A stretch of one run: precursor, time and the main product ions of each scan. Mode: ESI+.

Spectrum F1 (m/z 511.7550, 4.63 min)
strong (>30%): 500.244 500.749
medium (5-30%): 152.991 189.156 203.180 208.039 219.013 237.032 253.046 271.057 273.049 279.040 283.018 293.032 299.126 309.140 335.034 338.350 345.120 353.901 365.065 369.323 417.001 428.728 438.376 439.085 449.679 459.952 481.089 482.089 491.254 500.173 500.678 501.246 501.714 511.751

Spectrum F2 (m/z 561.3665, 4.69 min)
strong (>30%): 561.364
medium (5-30%): 134.961 136.071 136.924 140.065 203.180 208.091 245.075 246.017 253.144 263.143 277.102 283.249 307.147 314.076 320.124 324.920 338.123 353.204 357.937 362.211 409.001 412.998 437.019 444.058 446.042 464.260 488.678 489.669 498.025 505.289 518.247 524.181 533.834 537.098 544.368

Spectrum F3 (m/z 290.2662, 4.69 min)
strong (>30%): 242.247 290.267
medium (5-30%): 134.985 157.122 191.960 215.023 255.171
weak (<5%): 88.077 169.916 177.016 205.019 211.070 242.941 243.037

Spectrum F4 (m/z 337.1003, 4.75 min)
strong (>30%): 83.091 121.030 121.104 134.925 135.118 149.131 179.020 179.067 218.131 218.978 229.863 270.920 277.968 290.893 290.928 291.118 300.205 301.149 302.099 305.094 310.168 319.277 332.195 335.215

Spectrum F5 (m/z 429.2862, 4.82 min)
strong (>30%): 429.282
medium (5-30%): 131.087 133.074 133.101 143.001 144.067 159.117 177.009 183.123 196.889 201.115 214.007 217.979 259.067 266.076 266.990 282.249 303.130 314.659 326.680 328.046 334.077 345.252 346.943 354.436 365.231 366.437 373.140 382.667 387.096 387.181 391.992 407.074 409.668 410.186 412.284

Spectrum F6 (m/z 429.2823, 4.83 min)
strong (>30%): 429.282
medium (5-30%): 111.118 128.066 132.099 133.100 134.069 149.097 165.090 185.120 186.004 199.146 207.022 212.999 213.047 238.106 245.040 264.125 271.926 277.975 303.022 336.290 339.677 358.183 368.685 374.924 413.300 427.292
weak (<5%): 80.944 83.051 145.104 149.136 157.081 193.154 200.153 287.201 386.169

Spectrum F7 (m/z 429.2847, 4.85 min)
strong (>30%): 429.281
medium (5-30%): 136.063 161.138 172.127 178.021 198.010 206.903 222.164 248.968 257.052 262.894 264.003 271.137 289.137 291.890 297.100 297.963 320.112 334.998 344.832 359.266 366.014 367.372 368.117 372.044 373.086 390.160 399.261 400.837 409.355 414.233 414.304 414.330 415.672 418.146 422.508

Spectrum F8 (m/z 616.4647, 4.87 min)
strong (>30%): 113.050 247.930 289.943 311.949 331.956 337.104 365.321 383.330 413.971 475.997 477.997 511.209 558.027 599.429 600.444 616.470
medium (5-30%): 141.028 201.164 213.973 215.991 227.973 241.943 267.945 270.002 310.306 338.108 352.948 391.971 407.278 414.234 450.468 509.246 529.218 532.455 540.009 542.388

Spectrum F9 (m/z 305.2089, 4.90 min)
strong (>30%): 305.209
medium (5-30%): 146.106 187.107 200.968 209.124 210.020 212.940 221.070 222.010 234.943 234.966 236.174 260.986 262.897 263.077 271.006 292.134 293.721 297.971 300.046

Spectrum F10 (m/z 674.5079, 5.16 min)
strong (>30%): 117.091 175.146 233.178 583.256 608.508 674.512
medium (5-30%): 119.089 133.086 181.086 181.178 201.155 230.115 231.102 278.857 323.966 326.140 329.912 377.077 379.275 405.987 411.991 426.332 446.712 494.054 500.204 525.032 528.726 550.053 575.749 579.018 598.099 609.837 616.031 622.930 635.179 654.618

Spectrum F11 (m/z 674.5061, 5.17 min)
strong (>30%): 117.088 135.074 153.131 157.124 175.123 216.066 233.171 243.147 281.135 307.109 329.128 357.261 389.238 395.231 431.248 432.236 438.236 448.835 475.034 499.254 501.353 508.202 516.308 517.260 563.141 566.171 584.772 596.973 627.182 627.299 631.243 635.355 657.516 664.939 671.351 674.498

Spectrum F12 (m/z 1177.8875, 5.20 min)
strong (>30%): 357.280
medium (5-30%): 161.133 175.147 189.129 358.284 375.291 785.596 786.592
weak (<5%): 181.098 185.132 196.024 215.183 221.176 243.216 275.197 286.110 321.259 339.282 357.190 359.288 392.718 415.287 453.273 460.155 599.242 749.563 778.028 783.288 785.424 787.597 788.604 859.312 943.812 982.844 1130.110 1172.846

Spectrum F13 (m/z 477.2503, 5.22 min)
strong (>30%): 413.236 431.250 449.259 450.263 467.264
medium (5-30%): 163.003 165.162 177.024 203.069 214.002 270.105 300.173 306.177 309.130 359.183 373.101 377.298 392.707 395.236 413.101 414.235 415.302 416.289 430.955 432.246 435.250 436.735 445.721 449.029 449.166 449.202 450.198 450.230 451.262 452.004 475.326

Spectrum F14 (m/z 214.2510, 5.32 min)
strong (>30%): 214.255
medium (5-30%): 85.103 143.992 148.039 149.100 149.130 149.935 166.987 172.955 174.132 179.011 189.003 191.969 194.945 201.971 206.148 208.000 212.142

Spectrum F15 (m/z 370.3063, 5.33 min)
strong (>30%): 81.034 85.027 85.062 121.101 135.116 172.132 174.918 223.017 245.948 252.081 267.032 268.264 269.259 271.893 313.048 322.122 338.991 345.199 356.211 368.284
medium (5-30%): 106.034 133.066 151.109 173.056 176.975 239.171 247.166 271.123 326.998 341.209 358.008 360.004

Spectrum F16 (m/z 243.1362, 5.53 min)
strong (>30%): 243.137
medium (5-30%): 105.034 118.090 136.120 162.102 177.089 185.005 201.028 207.042 207.171 219.018 221.028 223.069 224.043 228.887
weak (<5%): 112.040 132.073 195.133

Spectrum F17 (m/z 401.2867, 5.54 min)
strong (>30%): 401.290
medium (5-30%): 81.071 89.042 109.101 133.059 139.109 178.978 214.210 226.953 250.975 263.967 287.354 296.912 311.258 312.098 339.235 347.031 348.126 364.127 366.988 371.180 381.226 382.272 392.306 392.788 397.228 399.263 399.306
weak (<5%): 325.158 366.201

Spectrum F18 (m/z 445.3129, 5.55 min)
strong (>30%): 445.317
medium (5-30%): 95.085 112.078 130.038 132.932 144.991 145.046 148.068 163.119 168.855 179.065 180.018 182.079 205.011 210.004 211.925 217.965 252.898 284.297 292.035 303.188 316.931 341.219 351.120 370.450 384.081 399.485 402.912 414.847 418.277 419.175 437.191 442.332 443.357

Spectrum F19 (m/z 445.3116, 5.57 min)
strong (>30%): 445.317
medium (5-30%): 125.003 142.095 165.068 170.859 178.014 182.952 203.054 205.013 237.169 239.917 275.137 331.212 349.235 369.977 387.101 396.018 400.006 414.040 426.340
weak (<5%): 86.003 129.102 271.938 307.178 309.038 320.039 340.219 361.098 393.267 398.209 398.997 421.511 425.194 427.401 441.340

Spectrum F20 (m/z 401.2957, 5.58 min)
strong (>30%): 85.025 109.107 133.060 207.164 248.079 293.169 347.297 353.000 354.234 366.986 368.929 391.271 399.133 399.255 399.311
medium (5-30%): 99.989 183.151 194.048 201.163 231.098 235.084 238.077 238.976 257.143 267.270 271.083 275.149 300.141 320.291 326.178 332.288 358.965 359.229 378.221 383.326 399.225

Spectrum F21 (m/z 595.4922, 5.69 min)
strong (>30%): 309.241
medium (5-30%): 306.232 310.246 449.358 449.859
weak (<5%): 306.735 450.363

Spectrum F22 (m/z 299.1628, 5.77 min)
strong (>30%): 282.284 299.164
medium (5-30%): 80.948 81.064 84.037 104.073 115.994 135.116 168.940 169.156 176.113 179.080 192.153 209.154 219.085 220.889 230.004 241.124 243.137 250.950 252.267 266.122 269.946 277.914 278.044 279.226 281.251 282.947 283.099 293.065 297.162

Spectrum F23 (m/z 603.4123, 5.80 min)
strong (>30%): 603.411
medium (5-30%): 134.091 136.924 139.016 155.007 177.165 190.953 194.925 236.966 250.976 266.150 276.058 305.129 318.074 331.402 340.893 341.191 341.302 342.308 343.296 390.922 424.377 437.809 441.292 474.808 518.493 524.248 525.192 526.370 529.524 565.313 569.497 575.296 583.381 585.008 594.293

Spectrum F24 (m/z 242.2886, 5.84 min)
strong (>30%): 242.285
medium (5-30%): 134.104 134.980 211.081 229.125
weak (<5%): 116.106 159.971 169.056

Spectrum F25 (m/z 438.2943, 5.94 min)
strong (>30%): 355.218 438.289
medium (5-30%): 112.049 118.918 148.117 175.136 189.042 195.024 204.171 207.115 215.149 219.176 244.167 265.258 267.039 284.287 311.236 313.159 337.204 339.291 357.229 358.235 364.676 371.139 374.025 381.161 389.260 397.003 407.146 416.346 422.321 422.899 433.062 435.795 436.355 436.711

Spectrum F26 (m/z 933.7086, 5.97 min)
strong (>30%): 337.206 355.217 635.458 636.460
medium (5-30%): 243.091 261.103 319.196 338.209 343.223 356.220 373.227 637.465
weak (<5%): 357.220 374.231

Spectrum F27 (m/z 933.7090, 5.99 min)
strong (>30%): 337.206 355.217 635.458 636.465
medium (5-30%): 243.089 261.105 299.138 319.196 320.206 341.196 356.221 357.214 373.230 636.608 637.468
weak (<5%): 159.025 172.160 185.019 297.112 338.211 338.990 343.230 344.224 353.178 359.212 530.289 536.763 597.534 636.371 638.470 659.355 663.500 759.111 891.993 898.475 908.784

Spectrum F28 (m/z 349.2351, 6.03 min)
strong (>30%): 349.236
medium (5-30%): 95.087 163.073 178.041 266.963 296.915 307.124 318.014 347.158 347.262
weak (<5%): 88.037 186.012 191.956 225.970 259.863 281.109 290.233 295.936 326.662 329.297

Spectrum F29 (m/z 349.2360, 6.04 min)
strong (>30%): 349.237
medium (5-30%): 98.975 123.041 136.065 178.952 256.058 257.955 284.162 290.297 291.120 296.047 308.906 313.015 347.155
weak (<5%): 227.142

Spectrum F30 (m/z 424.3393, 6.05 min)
strong (>30%): 81.068 83.085 85.028 99.987 109.104 137.133 151.019 166.125 168.085 175.109 175.157 234.012 263.056 264.887 271.102 282.005 291.080 323.955 326.062 329.032 339.222 343.262 350.943 355.214 356.220 357.313 361.285 361.932 363.185 367.195 392.469 396.042 408.392 410.205 422.289 422.350

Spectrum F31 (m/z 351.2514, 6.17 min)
strong (>30%): 351.252
medium (5-30%): 95.083 184.071 216.924 307.095 309.116 324.006 327.181 349.250
weak (<5%): 93.068 107.079 147.116 149.097 187.072 217.057 233.074 269.223 273.036 291.159 293.082 309.174 315.307 349.177

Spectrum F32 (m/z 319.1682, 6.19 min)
strong (>30%): 319.166
medium (5-30%): 99.121 111.116 119.084 162.980 200.111 219.015 236.109 240.101 260.923 265.271 275.153 277.135 297.968 306.147 317.052 317.158

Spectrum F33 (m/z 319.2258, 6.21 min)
strong (>30%): 319.225
medium (5-30%): 85.100 149.014 150.067 157.038 225.048 280.921
weak (<5%): 151.093 172.955 184.075 207.004 234.921 252.015 255.061 283.211 285.129 289.214 312.018 312.890

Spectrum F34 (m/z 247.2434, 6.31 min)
strong (>30%): 247.245
medium (5-30%): 93.067 95.085 107.084 121.098 121.972 122.098 123.116 124.087 135.125 148.170 149.128 177.148 177.167 189.053 190.943 191.185 193.038 193.113 203.058 203.147 209.045 212.142 221.153

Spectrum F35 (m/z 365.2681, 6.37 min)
strong (>30%): 365.269
medium (5-30%): 90.978 115.999 117.084 175.014 191.135 196.123 266.111 312.906 319.227 351.311
weak (<5%): 123.082 149.136 174.126 178.892 287.047 292.131 295.234 320.937 323.263 323.680 339.212 358.164 360.232 363.171

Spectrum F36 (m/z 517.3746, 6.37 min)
strong (>30%): 517.374
medium (5-30%): 104.104 124.838 146.986 184.075 196.155 313.276 445.510 459.259
weak (<5%): 144.089 157.010 167.067 168.043 195.132 199.011 224.947 243.283 285.242 307.112 320.014 322.284 328.092 335.270 339.223 370.895 370.991 391.259 399.794 459.147 469.168 482.553 491.936 515.313

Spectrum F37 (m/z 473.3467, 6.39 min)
strong (>30%): 473.346
medium (5-30%): 175.115 175.134 216.123 343.237
weak (<5%): 97.100 115.075 127.043 151.933 163.152 170.114 171.033 183.014 212.953 274.042 278.973 299.137 304.156 305.033 347.186 357.224 404.839 427.144 429.841 450.018 462.784 471.259 471.308

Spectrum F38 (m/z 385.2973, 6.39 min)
strong (>30%): 385.294
medium (5-30%): 249.889 283.248 383.255
weak (<5%): 95.092 110.104 135.118 163.018 228.033 244.211 286.873 298.239 299.264 323.256 340.224 342.255 357.230 368.394 376.243 383.279

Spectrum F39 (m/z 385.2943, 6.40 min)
strong (>30%): 385.295
medium (5-30%): 144.104 147.115 255.086 278.883 303.186 319.044 320.379 325.175 351.212 355.222 357.233 358.243 360.978
weak (<5%): 101.068 383.313

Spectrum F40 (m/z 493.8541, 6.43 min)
strong (>30%): 184.075
medium (5-30%): 104.104 105.045 106.051 117.088 125.045 163.080 167.105 173.011 175.139 192.151 195.104 198.976 199.016 213.838 217.007 219.020 221.094 226.931 311.267 313.272 316.916 346.032 353.247 371.237 386.025 388.195 395.244 400.993 459.177 460.198 469.088 478.331 490.674 491.369 492.335

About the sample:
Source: Homo sapiens
Acquired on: impact
Study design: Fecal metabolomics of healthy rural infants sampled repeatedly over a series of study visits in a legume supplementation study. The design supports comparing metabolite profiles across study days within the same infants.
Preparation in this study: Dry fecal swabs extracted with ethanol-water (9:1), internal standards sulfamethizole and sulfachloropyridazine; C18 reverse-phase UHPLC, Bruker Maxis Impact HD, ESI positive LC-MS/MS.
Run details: material: feces; time: day 12; clinical group: healthy; extract: ethanol-water (9:1); method: C18 reverse phase, ESI positive, Maxis Impact HD
Data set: Malawi Legume Study
